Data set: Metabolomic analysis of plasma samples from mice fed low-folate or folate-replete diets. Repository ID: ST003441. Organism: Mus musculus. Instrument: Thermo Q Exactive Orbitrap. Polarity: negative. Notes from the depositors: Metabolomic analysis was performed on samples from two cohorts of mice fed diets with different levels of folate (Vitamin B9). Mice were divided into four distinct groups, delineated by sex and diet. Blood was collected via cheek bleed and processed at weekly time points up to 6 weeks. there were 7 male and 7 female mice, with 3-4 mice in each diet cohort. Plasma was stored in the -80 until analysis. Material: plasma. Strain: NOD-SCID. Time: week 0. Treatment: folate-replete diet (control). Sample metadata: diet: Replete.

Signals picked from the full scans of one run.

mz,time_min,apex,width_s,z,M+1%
485.288,7.50,1.1e5,17,-,-
310.130,7.50,8.7e4,85,-,-
729.346,7.50,6.8e4,45,-,-
850.739,7.50,6.5e4,39,-,-
729.775,7.50,3.6e4,26,-,-
239.093,7.52,7.6e4,17,-,-
966.800,7.52,6.8e4,8,-,-
88.041,7.52,5.7e4,12,-,-
209.080,7.52,4.9e4,17,-,-
966.356,7.52,4.6e4,7,-,-
209.091,7.52,3.3e4,9,-,-
194.119,7.52,3.2e4,144,-,-
205.072,7.52,3.1e4,55,-,-
234.992,7.52,3.0e4,8,-,-
202.073,7.52,3.0e4,21,-,-
261.135,7.54,1.2e5,14,-,-
209.067,7.54,8.2e4,14,-,-
361.152,7.56,7.8e4,15,-,-
249.008,7.56,6.7e4,17,-,-
113.061,7.56,5.0e4,115,-,-
317.113,7.56,3.9e4,6,-,-
497.077,7.58,6.1e4,23,-,-
243.088,7.60,5.4e4,92,-,-
248.035,7.60,4.6e4,25,-,-
361.075,7.60,4.1e4,13,-,-
376.072,7.62,3.7e5,14,1,15
861.557,7.62,6.5e4,75,-,-
966.578,7.62,5.8e4,33,-,-
391.094,7.62,4.6e4,20,-,-
850.572,7.62,4.1e4,26,-,-
871.272,7.62,4.1e4,33,-,-
223.135,7.62,3.8e4,69,-,-
349.151,7.63,1.7e5,14,1,19
151.062,7.63,1.6e5,14,-,-
308.082,7.63,1.4e5,15,-,-
287.126,7.63,1.4e5,14,-,-
333.013,7.63,7.3e4,12,-,-
180.058,7.63,4.9e4,9,-,-
219.099,7.63,4.6e4,31,-,-
292.892,7.65,1.5e5,62,-,-
966.467,7.65,9.2e4,18,-,-
180.060,7.65,8.6e4,12,-,-
308.014,7.65,8.4e4,19,-,-
369.111,7.65,7.2e4,19,-,-
729.059,7.65,6.7e4,38,-,-
871.415,7.65,4.8e4,15,-,-
427.088,7.65,4.6e4,12,-,-
442.038,7.65,3.6e4,15,-,-
236.025,7.65,3.1e4,13,-,-
122.033,7.65,3.0e4,55,-,-
163.041,7.67,1.3e5,14,-,-
405.106,7.67,1.2e5,13,1,19
432.010,7.67,1.2e5,17,1,25
851.073,7.67,1.0e5,32,-,-
310.903,7.67,1.0e5,63,-,-
233.925,7.67,9.7e4,51,-,-
138.023,7.67,8.4e4,12,-,-
269.115,7.67,8.2e4,14,-,-
274.130,7.67,7.7e4,13,-,-
415.133,7.67,7.1e4,14,-,-
409.125,7.67,6.7e4,12,-,-
888.573,7.67,4.3e4,49,-,-
237.041,7.67,4.2e4,13,-,-
594.213,7.67,4.1e4,11,-,-
212.076,7.69,2.4e5,18,-,-
242.042,7.69,2.0e5,19,1,10
217.120,7.69,1.6e5,13,-,-
850.906,7.69,1.2e5,34,-,-
869.819,7.69,7.2e4,19,-,-
119.050,7.69,7.0e4,14,-,-
271.094,7.69,6.2e4,25,-,-
966.355,7.69,5.9e4,11,3,110
851.407,7.69,5.6e4,28,-,-
729.489,7.69,5.4e4,38,-,-
258.016,7.69,5.1e4,19,-,-
795.242,7.69,4.7e4,13,-,-
966.244,7.69,4.1e4,26,-,-
389.169,7.69,4.1e4,13,-,-
851.575,7.69,3.9e4,26,-,-
258.135,7.69,3.7e4,9,-,-
859.540,7.69,3.6e4,77,-,-
363.057,7.69,3.3e4,15,-,-
392.148,7.69,3.2e4,9,-,-
461.978,7.69,3.2e4,14,-,-
189.091,7.71,1.9e5,13,-,-
168.078,7.71,1.6e5,15,-,-
142.999,7.71,1.6e5,43,-,-
399.098,7.71,1.1e5,12,-,-
403.178,7.71,8.7e4,12,-,-
414.000,7.71,7.3e4,17,-,-
252.069,7.71,7.3e4,18,-,-
304.982,7.71,5.2e4,12,-,-
302.056,7.71,5.1e4,13,-,-
421.080,7.71,5.1e4,13,-,-
341.162,7.71,4.6e4,12,-,-
604.240,7.71,4.1e4,11,-,-
386.183,7.71,3.9e4,71,-,-
396.168,7.71,3.6e4,83,-,-
362.019,7.71,3.4e4,8,-,-
323.988,7.71,3.2e4,14,-,-
181.064,7.71,3.1e4,13,-,-
179.057,7.73,3.6e5,18,-,-
401.183,7.73,1.4e5,15,-,-
272.115,7.73,1.1e5,14,-,-
157.051,7.73,1.0e5,147,-,-
141.067,7.73,9.8e4,21,-,-
342.044,7.73,4.0e4,11,-,-
284.126,7.73,3.8e4,13,-,-
135.971,7.73,3.1e4,54,-,-
119.035,7.75,1.9e5,15,-,-
208.994,7.75,1.8e5,12,-,-
286.971,7.75,1.6e5,12,-,-
302.137,7.75,1.4e5,15,-,-
356.029,7.75,1.0e5,17,-,-
729.632,7.75,5.5e4,22,-,-
354.084,7.75,4.9e4,14,-,-
966.912,7.75,4.7e4,31,-,-
207.997,7.75,4.4e4,12,-,-
172.071,7.75,4.2e4,13,-,-
364.949,7.75,3.9e4,8,-,-
862.560,7.75,3.5e4,127,-,-
172.993,7.75,3.3e4,41,-,-
384.001,7.75,3.3e4,8,-,-
217.109,7.77,2.2e5,13,1,15
218.023,7.77,9.4e4,18,-,-
155.002,7.77,7.4e4,13,-,-
413.137,7.77,5.1e4,18,-,-
285.975,7.77,4.7e4,11,-,-
227.104,7.77,4.3e4,43,-,-
349.009,7.77,3.5e4,9,-,-
967.023,7.77,3.3e4,8,-,-
122.025,7.77,3.2e4,51,-,-
318.041,7.77,3.0e4,11,-,-
212.024,7.79,3.2e5,13,-,-
215.093,7.79,2.1e5,24,-,-
373.188,7.79,5.8e4,17,-,-
330.998,7.79,4.5e4,14,-,-
228.050,7.79,3.2e4,15,-,-
370.870,7.79,3.2e4,79,-,-
236.057,7.81,5.2e4,14,-,-
241.145,7.81,3.4e4,151,-,-
205.833,7.83,2.6e5,111,-,-
324.073,7.83,1.5e5,14,1,16
141.056,7.83,3.1e4,43,-,-
347.136,7.85,4.1e4,14,-,-
145.062,7.85,4.1e4,18,-,-
177.041,7.85,3.9e4,24,-,-
313.932,7.85,3.2e4,76,-,-
216.088,7.87,7.2e4,13,-,-
246.099,7.87,6.8e4,11,-,-
217.072,7.87,4.0e4,66,-,-
346.993,7.87,3.0e4,9,-,-
341.173,7.89,7.4e4,12,-,-
185.082,7.89,5.8e4,274,-,-
471.273,7.89,4.4e4,17,-,-
870.119,7.89,3.7e4,11,-,-
178.055,7.89,3.0e4,18,-,-
159.078,7.91,2.9e5,14,1,7
203.835,7.91,2.4e5,113,-,-
213.078,7.91,5.9e4,82,-,-
277.130,7.91,5.7e4,14,-,-
154.063,7.91,4.5e4,71,-,-
333.044,7.91,3.0e4,8,-,-
101.025,7.93,3.3e5,14,-,-
193.072,7.93,2.9e5,12,1,8
222.099,7.93,1.9e5,12,-,-
174.955,7.93,1.5e5,88,-,-
329.148,7.93,6.4e4,12,-,-
141.017,7.93,6.2e4,11,-,-
146.083,7.93,5.7e4,13,-,-
290.069,7.93,5.6e4,13,-,-
327.161,7.93,4.7e4,12,-,-
173.958,7.95,2.3e5,88,-,-
216.100,7.95,6.9e4,15,-,-
283.069,7.95,4.6e4,12,-,-
83.014,7.95,3.6e4,46,-,-
167.014,7.97,1.1e5,13,-,-
246.982,7.97,4.1e4,12,-,-
160.098,7.97,3.9e4,11,-,-
190.036,7.99,3.1e4,44,-,-
156.944,8.01,9.0e4,37,-,-
869.126,8.01,4.3e4,10,-,-
94.984,8.01,4.2e4,34,-,-
174.963,8.01,3.6e4,83,-,-
206.031,8.01,3.4e4,36,-,-
329.089,8.01,3.2e4,11,-,-
140.072,8.03,1.3e5,135,-,-
220.083,8.03,5.6e4,13,-,-
299.069,8.03,5.2e4,13,-,-
259.076,8.03,3.3e4,11,-,-
209.067,8.05,6.1e4,9,-,-
230.104,8.05,5.1e4,15,-,-
343.067,8.05,4.6e4,26,-,-
242.115,8.05,4.4e4,23,-,-
171.042,8.05,4.3e4,23,-,-
245.104,8.05,4.2e4,70,-,-
331.993,8.05,3.3e4,7,-,-
240.057,8.05,3.1e4,12,-,-
251.078,8.07,2.7e5,12,1,10
244.120,8.07,1.3e5,13,-,-
329.125,8.07,5.6e4,91,-,-
132.031,8.09,3.7e5,13,-,-
347.060,8.09,2.5e5,12,1,10
155.947,8.09,1.1e5,87,-,-
194.940,8.09,9.9e4,37,-,-
215.057,8.09,7.4e4,88,-,-
114.020,8.09,7.1e4,15,-,-
137.987,8.09,5.9e4,17,-,-
425.037,8.09,5.2e4,12,-,-
140.979,8.09,4.8e4,39,-,-
377.144,8.09,4.1e4,37,-,-
177.077,8.11,8.9e4,13,-,-
131.083,8.11,6.6e4,12,-,-
94.984,8.11,4.1e4,22,-,-
273.029,8.11,3.3e4,11,-,-
228.088,8.13,5.5e4,15,-,-
384.182,8.13,4.9e4,11,-,-
369.177,8.13,4.4e4,7,-,-
195.076,8.15,2.7e5,12,-,-
201.125,8.15,1.0e5,12,-,-
235.068,8.15,5.8e4,12,-,-
276.055,8.15,4.9e4,13,-,-
290.030,8.15,3.5e4,36,-,-
135.025,8.15,3.4e4,5,-,-
144.031,8.17,1.6e5,11,-,-
162.961,8.17,1.0e5,38,-,-
386.973,8.17,8.7e4,11,-,-
188.940,8.17,7.8e4,26,-,-
134.974,8.17,7.7e4,34,-,-
308.996,8.17,6.3e4,11,-,-
394.959,8.17,6.3e4,26,-,-
327.058,8.17,6.1e4,12,-,-
260.919,8.17,3.5e4,49,-,-
293.892,8.17,3.4e4,76,-,-
175.062,8.19,3.1e5,11,1,9
111.020,8.19,1.4e5,13,-,-
236.078,8.19,8.4e4,11,-,-
228.932,8.19,7.7e4,26,-,-
204.031,8.19,5.5e4,21,-,-
116.960,8.19,3.6e4,164,-,-
254.016,8.21,7.0e4,54,-,-
184.062,8.21,6.1e4,126,-,-
312.012,8.21,5.1e4,33,-,-
156.956,8.21,4.6e4,20,-,-
433.115,8.21,3.1e4,13,-,-
287.053,8.23,3.2e5,12,1,13
338.005,8.23,1.5e5,8,-,-
122.968,8.23,7.8e4,40,-,-
264.920,8.23,4.9e4,8,-,-
266.918,8.23,3.7e4,5,-,-
290.089,8.23,3.2e4,9,-,-
297.918,8.23,3.1e4,30,-,-
185.046,8.23,3.1e4,11,-,-
248.035,8.25,9.0e4,17,-,-
358.881,8.25,8.8e4,32,-,-
497.077,8.25,7.6e4,15,-,-
359.100,8.25,4.8e4,13,-,-
186.021,8.25,4.3e4,11,-,-
206.951,8.25,3.7e4,33,-,-
380.864,8.25,3.5e4,33,-,-
341.148,8.27,6.2e4,14,-,-
966.578,8.27,6.1e4,13,-,-
204.914,8.27,5.8e4,34,-,-
287.126,8.27,5.5e4,18,-,-
525.035,8.27,4.9e4,12,-,-
396.972,8.27,4.6e4,7,-,-
255.954,8.27,3.8e4,7,-,-
217.109,8.27,3.6e4,14,-,-
359.049,8.29,7.3e4,9,-,-
133.015,8.29,4.1e4,20,-,-
262.014,8.29,4.0e4,15,-,-
400.954,8.29,3.3e4,7,-,-
506.081,8.29,3.2e4,6,-,-
166.014,8.31,3.1e5,13,-,-
195.052,8.31,2.0e5,12,-,-
182.032,8.31,1.8e5,8,-,-
247.784,8.31,6.2e4,7,-,-
183.016,8.31,5.6e4,8,-,-
165.006,8.31,5.5e4,8,-,-
514.191,8.31,5.4e4,8,-,-
160.850,8.31,3.9e4,8,-,-
202.073,8.31,3.3e4,12,-,-
227.104,8.31,3.3e4,18,-,-
307.036,8.31,3.0e4,8,-,-
168.019,8.33,3.0e5,12,-,-
357.033,8.33,1.6e5,8,-,-
124.015,8.33,9.8e4,13,-,-
103.004,8.33,6.1e4,13,-,-
251.781,8.33,5.8e4,7,-,-
378.110,8.33,5.4e4,9,-,-
207.052,8.33,4.5e4,15,-,-
267.097,8.33,4.3e4,6,-,-
400.092,8.33,4.3e4,7,-,-
448.932,8.33,3.1e4,6,-,-
163.025,8.35,1.6e5,9,-,-
211.002,8.35,1.1e5,9,-,-
249.783,8.35,1.0e5,7,-,-
887.822,8.35,9.2e4,16,-,-
987.025,8.35,7.7e4,8,-,-
253.093,8.35,7.4e4,12,-,-
167.078,8.35,5.8e4,12,-,-
258.783,8.35,5.5e4,9,-,-
227.116,8.35,4.3e4,12,-,-
331.054,8.35,4.1e4,7,-,-
158.851,8.35,3.9e4,5,-,-
256.785,8.35,3.3e4,5,-,-
167.054,8.35,3.1e4,47,-,-
154.018,8.36,2.6e5,11,-,-
303.059,8.36,1.9e5,8,-,-
352.656,8.36,1.8e5,8,1,34
233.104,8.36,1.6e5,11,-,-
171.848,8.36,1.6e5,9,-,-
807.202,8.36,9.6e4,6,-,-
269.746,8.36,9.5e4,7,-,-
349.659,8.36,6.4e4,9,-,-
260.781,8.36,4.1e4,5,-,-
166.963,8.36,3.7e4,15,-,-
369.030,8.36,3.5e4,5,-,-
248.946,8.38,2.4e5,11,-,-
350.657,8.38,1.4e5,9,-,-
267.749,8.38,1.3e5,7,-,-
334.993,8.38,1.3e5,13,-,-
347.048,8.38,9.9e4,9,-,-
351.658,8.38,8.2e4,9,-,-
348.658,8.38,7.1e4,11,-,-
265.750,8.38,6.0e4,7,-,-
332.126,8.38,5.6e4,14,-,-
284.984,8.38,5.0e4,9,-,-
221.183,8.38,4.9e4,111,-,-
356.655,8.38,4.8e4,11,-,-
219.012,8.38,3.7e4,9,-,-
241.131,8.38,3.6e4,8,-,-
158.083,8.38,3.6e4,11,-,-
254.934,8.38,3.4e4,6,-,-
239.004,8.40,3.5e5,18,-,-
220.767,8.40,3.3e5,9,-,-
246.948,8.40,2.4e5,12,-,-
368.126,8.40,1.6e5,11,-,-
304.681,8.40,1.4e5,7,-,-
302.683,8.40,1.3e5,6,-,-
226.762,8.40,1.3e5,9,-,-
306.679,8.40,1.1e5,6,-,-
238.008,8.40,1.1e5,9,-,-
346.081,8.40,8.7e4,11,-,-
258.945,8.40,7.3e4,8,-,-
304.708,8.40,6.5e4,12,-,-
315.986,8.40,6.3e4,15,-,-
308.677,8.40,6.0e4,5,-,-
299.013,8.40,5.8e4,6,-,-
315.057,8.40,5.5e4,7,-,-
325.041,8.40,4.8e4,7,-,-
268.930,8.40,4.4e4,6,-,-
333.996,8.40,3.7e4,12,-,-
887.721,8.40,3.6e4,14,-,-
352.985,8.40,3.2e4,5,-,-
353.038,8.40,3.2e4,7,-,-
258.733,8.42,3.7e5,8,-,-
260.731,8.42,3.7e5,8,-,-
125.901,8.42,3.1e5,9,-,-
259.732,8.42,2.4e5,6,-,-
181.072,8.42,2.4e5,12,-,-
316.982,8.42,2.3e5,14,-,-
262.729,8.42,2.2e5,8,-,-
337.064,8.42,2.0e5,8,-,-
140.920,8.42,1.9e5,9,-,-
142.918,8.42,1.6e5,11,-,-
223.799,8.42,1.4e5,7,-,-
179.019,8.42,1.3e5,9,-,-
256.736,8.42,1.2e5,7,-,-
127.898,8.42,1.2e5,11,-,-
255.736,8.42,1.1e5,5,-,-
221.801,8.42,1.0e5,6,-,-
325.096,8.42,1.0e5,9,-,-
303.682,8.42,8.9e4,5,-,-
301.684,8.42,8.5e4,6,-,-
410.838,8.42,8.4e4,12,-,-
308.707,8.42,7.0e4,13,-,-
264.727,8.42,7.0e4,7,-,-
260.999,8.42,6.6e4,9,-,-
334.857,8.42,4.9e4,13,-,-
216.999,8.42,4.8e4,6,-,-
548.151,8.42,4.5e4,6,-,-
215.782,8.44,2.9e5,7,-,-
257.734,8.44,2.6e5,6,-,-
211.787,8.44,2.3e5,6,-,-
97.005,8.44,2.2e5,11,-,-
261.730,8.44,1.2e5,6,-,-
278.057,8.44,7.9e4,8,-,-
260.943,8.44,7.8e4,8,-,-
306.707,8.44,7.5e4,14,-,-
262.996,8.44,6.3e4,12,-,-
297.824,8.44,5.9e4,5,-,-
236.939,8.44,5.1e4,7,-,-
279.054,8.46,3.0e5,8,1,9
218.779,8.46,2.5e5,9,-,-
255.823,8.46,1.6e5,5,-,-
257.820,8.46,1.6e5,6,-,-
807.384,8.46,1.0e5,9,-,-
986.692,8.46,1.0e5,9,-,-
182.811,8.46,9.6e4,9,-,-
